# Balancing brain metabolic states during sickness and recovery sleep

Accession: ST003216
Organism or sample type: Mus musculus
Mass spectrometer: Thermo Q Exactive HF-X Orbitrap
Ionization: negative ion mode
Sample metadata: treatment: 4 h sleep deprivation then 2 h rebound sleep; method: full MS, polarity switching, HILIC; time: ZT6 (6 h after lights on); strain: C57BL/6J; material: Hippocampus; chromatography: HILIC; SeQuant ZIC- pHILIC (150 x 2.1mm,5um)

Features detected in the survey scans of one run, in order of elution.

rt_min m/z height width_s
15.75 129.0920 2.5e6 16
15.75 174.9525 1.2e6 18
15.75 724.8325 6.8e5 9
15.75 636.8495 3.0e5 6
15.77 570.8488 2.1e6 7
15.77 236.9310 9.7e5 5
15.77 258.9129 8.7e5 3
15.77 746.8143 6.4e5 6
15.77 658.8317 3.3e5 5
15.79 100.9855 3.6e6 5
15.79 394.8844 3.6e6 8
15.79 592.8310 1.7e6 6
15.79 234.9234 1.0e6 117
15.79 174.9757 7.8e5 28
15.79 174.9625 6.4e5 20
15.79 768.7961 4.9e5 6
15.79 790.7780 3.8e5 6
15.81 416.8665 3.6e6 7
15.81 614.8130 1.1e6 6
15.82 438.8485 2.2e6 7
15.82 636.7952 1.1e6 6
15.82 427.8576 7.6e5 5
15.82 537.8219 5.7e5 5
15.82 328.8845 5.1e5 5
15.82 317.8933 3.3e5 5
15.82 647.7864 3.2e5 5
15.84 460.8306 1.5e6 7
15.84 403.8487 8.7e5 7
15.84 392.8578 8.6e5 6
15.84 291.8990 5.9e5 7
15.84 471.8216 5.7e5 6
15.84 680.7593 5.6e5 6
15.84 500.8230 5.3e5 8
15.84 482.8126 5.2e5 7
15.84 603.7679 5.0e5 5
15.84 559.8042 4.9e5 5
15.84 570.7950 4.9e5 8
15.84 478.8410 4.7e5 8
15.84 524.8039 4.6e5 6
15.84 359.8719 4.5e5 6
15.84 702.7416 4.5e5 6
15.84 581.7858 4.3e5 6
15.84 423.8451 4.2e5 6
15.84 592.7771 4.2e5 5
15.84 548.8131 3.5e5 6
15.84 339.8753 3.1e5 7
15.86 324.8848 2.2e6 17
15.86 346.8667 1.5e6 8
15.86 467.8218 8.6e5 7
15.86 456.8310 7.3e5 6
15.86 116.9284 7.1e5 54
15.86 414.8396 7.1e5 6
15.86 535.7949 6.1e5 6
15.86 566.7949 5.6e5 7
15.86 588.7774 5.1e5 6
15.86 546.7859 4.8e5 5
15.86 544.8130 4.7e5 7
15.86 302.8900 3.3e5 6
15.86 412.8541 3.1e5 6
15.88 364.8772 2.0e6 17
15.88 399.8489 1.8e6 9
15.88 298.9055 1.5e6 18
15.88 388.8581 1.3e6 9
15.88 335.8759 1.0e6 9
15.88 584.7775 7.5e5 7
15.88 478.8128 7.0e5 7
15.88 531.7951 7.0e5 8
15.88 366.8631 5.3e5 8
15.88 520.8041 5.0e5 7
15.88 637.7599 4.3e5 8
15.88 551.7915 4.1e5 6
15.88 342.8953 4.1e5 18
15.88 599.7683 4.0e5 6
15.88 604.7738 3.8e5 6
15.88 610.7591 3.4e5 6
15.88 377.8670 3.3e5 6
15.90 166.9573 4.2e6 7
15.90 184.9679 3.4e6 5
15.90 430.8490 1.8e6 16
15.90 452.8312 1.6e6 11
15.90 419.8453 1.5e6 8
15.90 472.8274 1.2e6 11
15.90 525.8096 1.1e6 11
15.90 287.8993 6.2e5 15
15.90 690.7421 4.8e5 6
15.90 573.7867 3.9e5 7
15.90 743.7246 3.2e5 7
15.92 138.0196 3.7e6 34
15.92 340.8813 2.0e6 14
15.92 505.8131 1.3e6 11
15.92 536.8136 1.3e6 14
15.92 320.8852 1.3e6 14
15.92 470.8416 1.3e6 16
15.92 558.7955 1.3e6 12
15.92 664.7606 1.0e6 11
15.92 631.7745 7.0e5 11
15.92 600.7872 5.4e5 8
15.92 578.7919 4.6e5 10
15.92 194.9058 3.3e5 14
15.94 393.8635 3.2e6 12
15.94 426.8493 2.8e6 12
15.94 373.8672 2.7e6 12
15.94 446.8457 2.3e6 12
15.94 585.7963 1.5e6 11
15.94 638.7787 1.0e6 10
15.94 532.8139 7.9e5 10
15.94 605.7928 7.9e5 11
15.94 658.7757 7.9e5 17
15.94 611.7778 7.1e5 11
15.94 770.7251 5.7e5 10
15.94 717.7425 5.5e5 7
15.94 684.7566 4.8e5 11
15.94 735.4039 3.7e5 6
15.94 612.1176 3.4e5 7
15.94 706.7517 3.2e5 10
15.94 753.4042 3.2e5 9
15.94 404.8697 3.1e5 14
15.96 552.8102 9.8e5 11
15.96 521.8230 9.4e5 12
15.96 691.7611 9.3e5 9
15.96 744.7436 7.7e5 9
15.96 824.7270 6.8e5 10
15.96 700.7618 3.5e5 9
15.96 797.7260 3.4e5 10
15.96 427.3509 2.9e5 9
15.98 347.8857 4.6e6 10
15.98 140.9781 3.3e6 7
15.98 506.8321 1.8e6 11
15.98 718.7620 9.6e5 9
15.98 749.4141 5.0e5 7
15.98 453.8499 4.9e5 10
15.98 764.7394 4.8e5 9
15.98 738.7582 4.3e5 9
15.98 665.4401 4.3e5 8
15.98 766.7347 3.5e5 9
15.98 189.9426 3.5e5 11
15.99 612.7969 1.8e6 10
15.99 280.9209 8.1e5 21
15.99 711.7574 6.9e5 10
15.99 642.7796 4.3e5 14
15.99 627.7876 3.6e5 11
15.99 234.9172 3.0e5 16
15.99 791.7406 3.0e5 8
15.99 647.4392 3.0e5 9
16.01 115.0763 4.6e6 6
16.01 367.8818 4.2e6 10
16.01 440.8603 3.0e6 11
16.01 206.9498 2.6e6 11
16.01 479.8316 2.0e6 12
16.01 272.9217 1.2e6 11
16.01 579.8108 1.0e6 10
16.01 312.9142 1.0e6 12
16.01 559.8142 9.0e5 10
16.01 685.7756 7.5e5 9
16.01 499.8281 7.4e5 12
16.01 546.8250 6.9e5 12
16.01 314.8999 4.9e5 11
16.01 401.3694 4.2e5 10
16.01 484.8503 3.8e5 12
16.01 348.3874 3.8e5 12
16.01 526.8285 3.7e5 10
16.01 736.0837 3.5e5 9
16.01 678.7703 3.1e5 9
16.03 258.9130 4.6e6 20
16.03 96.9882 3.8e6 10
16.03 140.9781 3.7e6 8
16.03 218.9205 3.4e6 21
16.03 80.0117 2.8e6 15
16.03 236.9311 2.5e6 20
16.03 145.9834 9.2e5 12
16.03 124.0015 8.4e5 15
16.03 632.7933 7.7e5 9
16.03 202.9526 5.4e5 10
16.03 368.3835 5.2e5 10
16.03 646.7659 4.4e5 7
16.03 302.9028 3.3e5 19
16.03 673.7659 3.3e5 8
16.03 84.9907 3.0e5 16
16.05 593.7834 5.3e5 7
16.05 587.7983 4.2e5 6
16.05 620.7837 3.6e5 7
16.05 529.8099 3.5e5 7
16.05 640.7802 3.0e5 7
16.07 408.8547 1.1e6 8
16.07 434.8364 8.3e5 7
16.07 487.8187 8.0e5 6
16.07 375.8690 7.3e5 7
16.07 454.8328 6.6e5 7
16.09 138.9414 3.8e6 5
16.09 129.0920 2.3e6 12
16.09 355.8727 1.2e6 7
16.09 401.8505 7.6e5 7
16.09 381.8543 5.6e5 7
16.09 522.8063 5.5e5 8
16.09 495.8055 4.8e5 5
16.09 628.7711 4.6e5 6
16.09 562.7990 3.9e5 6
16.09 407.8358 3.4e5 4
16.09 513.8002 3.2e5 7
16.09 507.8150 3.2e5 7
16.11 157.1233 4.3e6 5
16.11 182.9312 3.6e6 5
16.11 310.8776 3.4e6 7
16.11 416.8419 2.5e6 7
16.11 350.8700 2.4e6 8
16.11 212.9125 2.0e6 5
16.11 456.8346 1.0e6 7
16.11 409.8375 6.9e5 5
16.11 446.8232 5.7e5 6
16.11 363.8597 4.9e5 6
16.11 486.8156 4.3e5 6
16.11 284.8983 4.1e5 6
16.11 462.8198 3.8e5 5
16.11 574.7693 3.6e5 5
16.11 552.7877 3.6e5 6
16.11 468.8048 3.5e5 3
16.11 288.8956 3.2e5 8
16.13 220.8872 3.5e6 3
16.13 178.9340 3.0e6 9
16.13 432.8157 1.9e6 5
16.13 366.8439 1.7e6 6
16.13 274.8871 1.4e6 7
16.13 118.9575 1.0e6 5
16.13 380.8513 6.9e5 6
16.13 472.8083 6.9e5 6
16.13 340.8587 5.6e5 8
16.13 538.7804 4.7e5 5
16.13 246.9046 4.2e5 12
16.13 424.8290 4.2e5 5
16.13 314.8795 3.9e5 7
16.13 417.8247 3.8e5 5
16.13 568.7617 3.1e5 5
16.14 326.8514 2.5e6 6
16.14 448.7898 1.2e6 5
16.14 206.9113 5.7e5 8
16.14 396.8251 5.4e5 5
16.14 488.7823 5.1e5 5
16.14 296.8949 4.2e5 9
16.14 462.7973 3.8e5 6
16.14 478.7711 3.7e5 3
16.14 554.7542 3.6e5 5
16.14 328.8496 3.5e5 7
16.14 570.7281 3.3e5 5
16.16 157.1233 4.1e6 5
16.16 260.8797 3.8e6 7
16.16 198.9052 2.9e6 3
16.16 78.9590 2.6e6 12
16.16 342.8253 2.4e6 6
16.16 234.8945 1.6e6 8
16.16 382.8180 1.4e6 6
16.16 200.9418 1.2e6 10
16.16 464.7636 1.1e6 5
16.16 140.9395 5.8e5 9
16.16 304.8695 5.3e5 6
16.16 356.8327 5.2e5 6
16.16 161.9574 4.8e5 10
16.16 262.8778 4.7e5 7
16.16 344.8235 4.7e5 6
16.16 412.7992 4.4e5 6
16.16 244.9316 4.0e5 10
16.16 252.9050 3.9e5 8
16.16 504.7563 3.8e5 5
16.16 520.7304 3.5e5 5
16.18 154.9154 3.0e6 5
16.18 398.7918 1.1e6 7
16.18 290.8609 1.1e6 8
16.18 400.7898 3.1e5 6
16.18 334.8509 3.1e5 8
16.18 482.7355 2.9e5 6
16.20 276.8536 4.1e6 9
16.20 194.9079 9.1e5 9
16.20 480.7376 8.4e5 6
16.20 278.8517 7.4e5 9
16.20 372.8066 4.5e5 8
16.20 428.7731 4.1e5 8
16.20 510.7188 3.7e5 7
16.20 282.8875 3.0e5 10
16.22 358.7994 2.6e6 9
16.22 200.9033 1.8e6 5
16.22 414.7659 1.4e6 8
16.22 320.8434 9.6e5 9
16.22 74.9678 6.2e5 7
16.22 416.7639 5.1e5 9
16.22 420.7998 3.7e5 8
16.22 458.7561 3.4e5 7
16.24 171.1390 1.5e6 10
16.24 156.9135 1.4e6 6
16.24 496.7117 1.1e6 8
16.24 268.8790 3.7e5 21
16.24 498.7095 3.6e5 12
16.24 634.6242 3.6e5 11
16.24 596.6683 3.1e5 8
16.24 218.9139 3.0e5 12
16.26 119.0015 9.8e5 15
16.26 106.0410 3.8e5 9
16.26 300.8595 3.7e5 12
16.26 160.9447 3.4e5 8
16.26 160.9527 3.2e5 15
16.28 177.9313 1.8e6 11
16.28 210.8819 6.5e5 11
16.28 97.9838 6.4e5 15
16.28 172.9259 5.5e5 12
16.28 240.8573 5.4e5 10
16.28 183.9652 4.7e5 15
16.28 360.8620 4.4e5 11
16.29 512.6855 2.1e6 11
16.29 216.9157 2.0e6 12
16.29 306.8349 1.9e6 20
16.29 298.8614 1.9e6 11
16.29 436.7737 1.9e6 11
16.29 84.0090 1.7e6 56
16.29 89.0244 1.1e6 57
16.29 254.8717 9.4e5 11
16.29 398.8176 9.1e5 9
16.29 474.7295 9.0e5 11
16.29 612.6424 8.4e5 10
16.29 74.9678 7.4e5 7
16.29 568.6526 5.2e5 12
16.29 252.8665 5.1e5 21
16.29 652.5965 4.4e5 10
16.29 242.8950 4.3e5 14
16.29 308.8330 3.9e5 21
16.29 476.7276 3.7e5 10
16.29 378.7695 3.6e5 10
16.31 101.0607 4.1e6 24
16.31 250.8684 3.3e6 23
16.31 430.7397 3.1e6 11
16.31 312.8689 1.6e6 21
16.31 388.7806 1.3e6 19
16.31 514.6834 1.2e6 11
16.31 438.7716 6.5e5 10
16.31 536.7302 5.6e5 11
16.31 650.5984 5.4e5 10
16.31 450.7812 4.2e5 18
16.31 614.6400 4.2e5 10
16.31 390.7788 3.8e5 18
16.31 570.6503 3.2e5 11
16.31 636.6870 2.9e5 10
16.33 78.9590 2.6e6 11
16.33 564.6490 4.6e5 16
16.35 73.0294 1.9e6 21
16.35 350.8247 1.0e6 20
16.35 116.9571 3.7e5 7
16.35 116.9497 3.7e5 7
16.37 162.9475 3.1e6 5
16.39 528.6910 3.1e5 17
16.43 444.7471 6.5e5 18
16.43 526.6929 6.5e5 17
16.44 488.7371 4.2e5 16
16.46 101.0607 4.2e6 15
16.46 78.9590 2.6e6 6
16.46 171.1391 1.5e6 15
16.46 102.0560 6.7e5 210
16.46 464.7402 2.9e5 8
16.48 157.1233 4.1e6 11
16.48 502.7444 1.1e6 8
16.48 174.9518 5.6e5 8
16.48 540.7003 5.2e5 8
16.48 483.7663 3.7e5 6
16.48 640.6570 2.9e5 8
16.48 395.7841 2.9e5 7
16.50 716.6652 2.9e5 7
16.52 143.1077 3.2e6 16
16.52 464.7882 1.9e6 8
16.52 290.8610 6.1e5 12
16.52 174.9754 5.1e5 12
16.52 678.7090 3.8e5 8
16.52 486.7706 3.5e5 9
16.54 426.8323 1.7e6 12
16.56 129.0920 2.3e6 27
16.56 640.7531 5.0e5 9
16.58 602.7971 9.7e5 11
16.58 448.8145 8.8e5 10
16.59 388.8766 2.3e6 26
16.59 112.0516 1.9e6 104
16.59 134.0471 1.0e6 52
16.59 174.9519 9.0e5 15
16.59 234.8945 7.4e5 17
16.59 191.0197 5.2e5 152
16.59 624.7790 4.9e5 11
16.59 662.7352 3.1e5 8
16.59 432.8405 2.9e5 15
16.61 410.8584 1.4e6 20
16.63 73.0294 1.6e6 7
16.63 115.0400 9.4e5 70
16.65 157.1233 4.4e6 21
16.65 138.0196 3.7e6 23
16.65 78.9590 3.0e6 11
16.65 586.8228 8.7e5 25
16.65 740.8058 3.3e5 37
16.67 564.8408 1.6e6 45
16.71 73.0294 2.0e6 17
16.73 78.9590 3.3e6 5
16.73 84.0090 1.4e6 6
16.73 174.9375 8.5e5 14
16.73 106.0410 4.5e5 5
16.73 174.9635 3.2e5 18
16.75 134.0471 9.1e5 16
16.75 570.8486 4.2e5 44
16.76 84.0090 1.5e6 5
